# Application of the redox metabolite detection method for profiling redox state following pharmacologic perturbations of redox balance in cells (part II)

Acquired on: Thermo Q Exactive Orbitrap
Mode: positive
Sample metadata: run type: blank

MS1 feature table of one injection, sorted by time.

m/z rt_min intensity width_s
171.101 18.21 4.6e4 15
374.062 18.21 4.5e4 85
176.989 18.21 3.0e4 26
224.164 18.21 2.9e4 18
163.029 18.21 2.7e4 9
75.100 18.24 5.1e4 83
277.967 18.24 5.0e4 64
358.893 18.24 3.8e4 11
225.196 18.24 3.7e4 39
231.159 18.24 3.1e4 15
139.017 18.28 4.9e4 11
90.091 18.28 4.0e4 42
278.269 18.28 4.0e4 37
86.060 18.28 3.7e4 22
199.133 18.28 3.4e4 22
416.373 18.28 2.6e4 20
226.097 18.32 5.3e4 263
303.918 18.32 5.2e4 28
220.897 18.32 4.9e4 24
167.143 18.32 4.7e4 9
224.966 18.32 4.7e4 28
157.086 18.32 4.5e4 166
226.967 18.32 4.3e4 24
251.070 18.32 4.3e4 59
186.149 18.32 4.2e4 35
317.191 18.32 4.2e4 31
223.980 18.32 4.0e4 37
144.138 18.32 4.0e4 66
220.133 18.32 3.9e4 20
180.159 18.32 3.8e4 11
159.100 18.32 3.8e4 18
304.175 18.32 3.7e4 166
241.216 18.32 3.7e4 26
165.091 18.32 3.6e4 13
251.046 18.32 3.4e4 13
213.148 18.32 3.3e4 42
290.268 18.32 3.3e4 11
157.134 18.32 3.3e4 9
206.067 18.32 3.3e4 11
153.051 18.32 3.3e4 15
109.101 18.32 3.2e4 9
305.251 18.32 3.2e4 22
197.117 18.32 3.0e4 20
193.122 18.32 2.9e4 59
182.190 18.32 2.5e4 9
280.175 18.32 2.5e4 13
179.091 18.32 2.4e4 9
220.182 18.32 2.4e4 11
382.883 18.32 2.4e4 9
142.086 18.35 5.0e4 118
318.873 18.35 4.9e4 22
342.169 18.35 4.2e4 26
170.118 18.35 3.9e4 37
274.944 18.35 3.6e4 15
255.232 18.35 3.6e4 31
202.144 18.35 3.4e4 22
171.101 18.39 5.1e4 15
405.299 18.39 4.2e4 46
198.956 18.39 3.3e4 11
115.095 18.39 3.1e4 9
186.944 18.39 3.0e4 15
316.925 18.39 2.7e4 13
121.019 18.43 2.4e4 22
215.164 18.46 3.5e4 11
91.054 18.46 3.1e4 18
112.967 18.46 3.0e4 9
184.961 18.50 4.7e4 37
221.074 18.50 3.9e4 94
212.105 18.50 3.8e4 9
127.112 18.50 3.1e4 9
322.886 18.50 2.9e4 13
231.159 18.50 2.7e4 11
129.091 18.50 2.5e4 15
539.164 18.50 2.3e4 20
278.921 18.54 4.3e4 31
348.935 18.54 3.7e4 26
143.070 18.54 2.3e4 11
226.159 18.57 3.7e4 24
230.175 18.57 3.6e4 68
253.967 18.57 3.6e4 11
109.101 18.57 3.6e4 20
126.091 18.57 3.2e4 18
186.149 18.57 3.2e4 24
122.060 18.57 3.1e4 9
131.086 18.57 2.9e4 22
136.112 18.57 2.8e4 15
382.883 18.57 2.7e4 9
476.198 18.61 3.5e4 28
115.095 18.61 2.7e4 13
163.029 18.61 2.5e4 22
251.200 18.61 2.4e4 18
171.101 18.65 4.7e4 11
96.024 18.65 4.6e4 50
140.068 18.65 4.1e4 9
432.280 18.65 4.0e4 50
234.134 18.65 3.9e4 28
260.997 18.65 3.3e4 44
121.101 18.65 3.3e4 35
284.196 18.65 3.1e4 11
273.185 18.65 2.7e4 13
296.206 18.65 2.6e4 9
250.051 18.68 4.4e4 50
223.096 18.68 4.2e4 46
300.201 18.68 4.1e4 31
294.227 18.68 3.8e4 42
187.133 18.68 3.3e4 20
240.931 18.68 3.2e4 31
180.159 18.68 3.2e4 15
100.076 18.72 4.0e4 131
259.956 18.72 3.4e4 28
464.144 18.72 2.8e4 28
181.159 18.72 2.6e4 20
139.017 18.76 5.2e4 13
91.054 18.76 3.5e4 9
225.148 18.76 3.1e4 13
215.164 18.76 3.0e4 9
257.149 18.76 2.4e4 13
233.967 18.79 4.3e4 46
274.918 18.79 3.8e4 28
199.996 18.79 2.8e4 28
280.175 18.79 2.7e4 37
112.967 18.79 2.3e4 9
360.889 18.83 4.3e4 20
171.101 18.83 4.3e4 15
176.989 18.83 2.7e4 15
175.112 18.83 2.4e4 13
340.895 18.87 4.8e4 18
220.133 18.87 3.7e4 15
166.107 18.87 3.5e4 24
202.144 18.87 3.2e4 9
251.200 18.87 2.9e4 9
438.858 18.87 2.8e4 9
212.084 18.90 4.5e4 110
282.925 18.90 3.8e4 61
127.112 18.90 3.1e4 46
180.987 18.90 3.0e4 22
157.134 18.90 2.7e4 9
200.128 18.90 2.6e4 11
218.139 18.90 2.5e4 11
262.938 18.90 2.2e4 9
200.201 18.94 2.8e4 15
242.945 18.94 2.6e4 15
284.196 18.94 2.5e4 37
280.904 18.94 2.4e4 9
372.886 18.94 2.4e4 9
188.129 18.97 3.6e4 42
242.919 18.97 3.2e4 48
442.863 18.97 3.2e4 11
278.269 18.97 3.1e4 15
155.118 18.97 3.0e4 22
253.967 18.97 2.9e4 22
476.306 18.97 2.6e4 24
273.185 18.97 2.6e4 11
171.101 19.01 4.2e4 11
213.094 19.01 3.1e4 20
129.091 19.01 2.8e4 11
400.881 19.01 2.7e4 18
202.927 19.05 5.5e4 83
358.894 19.05 4.6e4 42
125.090 19.05 4.0e4 68
212.106 19.05 3.7e4 20
274.944 19.05 3.6e4 15
380.875 19.05 3.5e4 35
165.091 19.05 3.1e4 20
180.102 19.05 3.1e4 15
278.921 19.05 3.0e4 9
416.373 19.05 2.8e4 15
193.122 19.05 2.7e4 13
209.190 19.05 2.6e4 11
360.889 19.08 5.2e4 31
213.148 19.08 4.1e4 33
128.071 19.08 2.5e4 9
95.040 19.08 2.1e4 9
198.956 19.12 4.0e4 35
342.170 19.12 3.1e4 20
225.196 19.16 4.2e4 44
226.159 19.16 3.7e4 15
212.087 19.16 3.7e4 26
251.047 19.16 3.4e4 48
158.081 19.16 3.1e4 9
107.086 19.16 3.0e4 18
306.263 19.16 3.0e4 9
256.175 19.16 2.0e4 9
346.031 19.19 4.1e4 142
186.149 19.19 3.8e4 57
151.075 19.19 3.0e4 22
220.133 19.19 3.0e4 11
215.164 19.19 2.9e4 18
202.144 19.19 2.8e4 18
178.123 19.19 2.6e4 13
187.133 19.23 4.1e4 13
198.128 19.23 2.7e4 13
231.159 19.23 2.7e4 15
262.938 19.23 2.5e4 11
184.961 19.27 5.4e4 53
142.123 19.27 5.4e4 68
760.218 19.27 4.5e4 83
137.060 19.27 3.6e4 13
90.091 19.27 3.5e4 33
176.989 19.27 3.4e4 28
118.068 19.27 3.2e4 39
279.180 19.27 3.2e4 13
115.095 19.27 2.9e4 18
476.198 19.27 2.8e4 11
129.091 19.27 2.7e4 11
87.044 19.27 2.6e4 9
125.060 19.27 2.4e4 11
156.138 19.30 4.0e4 28
366.881 19.30 3.8e4 20
109.101 19.30 3.7e4 44
86.060 19.30 3.5e4 35
202.946 19.30 3.4e4 11
170.118 19.30 3.4e4 26
197.117 19.30 3.2e4 31
199.133 19.30 3.2e4 33
234.134 19.30 2.9e4 18
136.950 19.30 2.4e4 9
308.892 19.34 5.2e4 37
242.919 19.34 5.0e4 39
402.870 19.34 4.3e4 77
335.157 19.34 3.8e4 26
405.299 19.34 3.5e4 79
425.287 19.34 3.5e4 15
139.017 19.34 3.3e4 13
136.112 19.34 3.2e4 9
166.107 19.34 3.0e4 42
180.159 19.34 3.0e4 9
179.128 19.34 2.9e4 9
212.164 19.34 2.4e4 11
186.944 19.38 5.1e4 28
316.904 19.38 4.9e4 24
272.915 19.38 3.9e4 22
268.893 19.38 3.8e4 20
388.875 19.38 3.8e4 31
280.911 19.38 3.8e4 26
274.918 19.38 3.4e4 18
166.951 19.38 2.8e4 11
382.883 19.38 2.8e4 26
226.159 19.38 2.7e4 9
188.129 19.41 5.5e4 33
306.902 19.41 5.5e4 46
144.927 19.41 4.8e4 33
266.897 19.41 4.3e4 15
450.864 19.41 3.7e4 15
304.926 19.41 3.4e4 20
144.138 19.41 3.3e4 9
74.060 19.41 3.3e4 26
250.933 19.41 3.2e4 13
203.128 19.41 2.1e4 9
317.191 19.45 5.3e4 37
240.930 19.45 5.1e4 39
380.875 19.45 4.1e4 39
232.169 19.45 3.9e4 92
300.201 19.45 3.5e4 31
212.105 19.45 3.4e4 18
342.169 19.45 3.3e4 20
178.035 19.45 3.0e4 88
199.996 19.45 2.7e4 9
398.865 19.45 2.5e4 9
200.173 19.49 3.3e4 20
131.086 19.49 3.2e4 13
230.175 19.49 3.0e4 9
160.097 19.49 2.4e4 11
96.024 19.52 4.4e4 13
400.881 19.52 4.2e4 48
206.089 19.52 3.6e4 22
91.054 19.52 3.3e4 42
215.164 19.52 2.8e4 22
139.017 19.56 4.8e4 20
405.199 19.56 4.6e4 74
177.112 19.56 3.8e4 22
121.101 19.56 3.4e4 20
212.087 19.56 3.0e4 11
252.003 19.56 2.9e4 15
218.961 19.56 2.7e4 15
124.040 19.60 2.6e4 9
402.857 19.60 2.6e4 11
328.910 19.60 2.4e4 11
268.190 19.60 2.2e4 18
171.101 19.63 4.9e4 13
360.889 19.63 4.6e4 35
278.202 19.63 3.8e4 59
193.122 19.63 3.3e4 31
178.123 19.63 3.1e4 24
190.050 19.63 3.0e4 50
251.200 19.63 3.0e4 20
253.967 19.63 2.5e4 9
225.185 19.63 2.5e4 11
136.112 19.67 3.1e4 15
107.086 19.67 3.0e4 13
258.922 19.67 2.9e4 15
163.029 19.67 2.9e4 22
274.918 19.70 4.1e4 79
326.146 19.70 3.8e4 72
374.063 19.70 3.2e4 28
241.216 19.70 2.8e4 26
149.096 19.70 2.8e4 11
371.315 19.70 2.2e4 11
171.101 19.74 4.3e4 11
168.123 19.74 3.8e4 64
199.133 19.74 3.4e4 22
238.180 19.74 3.1e4 44
551.218 19.74 2.7e4 9
197.117 19.78 3.3e4 20
342.170 19.78 3.2e4 66
151.075 19.78 2.9e4 11
291.640 19.78 2.7e4 11
225.196 19.78 2.3e4 13
136.950 19.78 2.0e4 9
388.254 19.81 3.9e4 35
100.076 19.81 3.5e4 50
300.201 19.81 3.3e4 18
86.060 19.81 3.3e4 31
125.090 19.81 3.2e4 26
112.967 19.81 3.1e4 20
316.925 19.81 2.7e4 13
90.091 19.81 2.7e4 15
405.199 19.81 2.6e4 9
143.070 19.81 2.6e4 11
322.886 19.81 2.5e4 13
95.040 19.81 2.3e4 9
87.044 19.81 2.1e4 11
165.127 19.81 2.0e4 9
278.269 19.85 3.2e4 20
176.989 19.85 3.2e4 20
211.097 19.89 4.6e4 96
231.159 19.89 3.8e4 18
220.133 19.89 3.4e4 22
255.232 19.89 3.1e4 83
402.870 19.89 2.9e4 18
180.159 19.89 2.7e4 9
175.112 19.89 2.4e4 15
221.972 19.92 3.6e4 39
221.074 19.92 3.4e4 39
226.159 19.92 3.4e4 44
121.101 19.92 3.1e4 13
215.164 19.92 3.1e4 11
155.118 19.92 2.4e4 11
275.949 19.92 2.3e4 9
229.143 19.92 2.2e4 9
171.101 19.96 4.9e4 20
203.007 19.96 2.9e4 20
832.238 19.96 2.5e4 9
259.190 19.96 2.3e4 11
232.154 19.96 1.9e4 9
139.018 20.00 5.3e4 42
340.895 20.00 4.0e4 39
238.165 20.00 3.2e4 15
372.065 20.00 3.0e4 9
230.175 20.00 2.8e4 33
344.034 20.03 4.3e4 136
236.073 20.03 4.0e4 31
260.997 20.03 3.3e4 33
200.201 20.03 3.2e4 20
137.060 20.03 2.7e4 13
371.315 20.03 2.4e4 13
183.138 20.07 3.4e4 48
179.091 20.07 2.8e4 9
416.373 20.07 2.6e4 20
234.134 20.07 2.6e4 28
134.955 20.11 2.9e4 18
216.924 20.11 2.4e4 9
109.101 20.14 4.5e4 48
405.299 20.14 3.5e4 15
163.029 20.14 3.4e4 31
273.185 20.14 2.7e4 24
268.190 20.14 2.6e4 9
371.101 20.14 2.6e4 22
87.044 20.14 2.1e4 9
202.927 20.18 2.5e4 11
156.945 20.18 2.3e4 15
192.167 20.18 1.9e4 9
250.051 20.22 4.0e4 53
300.201 20.22 3.5e4 15
171.101 20.22 3.2e4 9
218.139 20.22 3.1e4 46
180.159 20.22 2.5e4 39
308.279 20.22 1.7e4 7
197.117 20.25 3.5e4 18
278.268 20.25 3.3e4 26
124.040 20.25 3.3e4 11
90.091 20.25 3.1e4 39
206.067 20.25 2.9e4 44
178.123 20.25 2.8e4 11
141.051 20.25 2.6e4 15
203.128 20.25 2.5e4 24
215.094 20.25 2.4e4 13
280.175 20.25 2.3e4 20
162.099 20.29 4.0e4 57
144.138 20.29 3.8e4 53
171.101 20.29 3.7e4 13
155.070 20.29 3.3e4 9
231.159 20.29 3.3e4 20
134.955 20.29 3.2e4 24
163.112 20.29 3.2e4 31
180.110 20.29 3.2e4 35
380.888 20.29 2.7e4 9
129.091 20.29 2.7e4 13
238.180 20.29 2.6e4 20
175.112 20.29 2.5e4 18
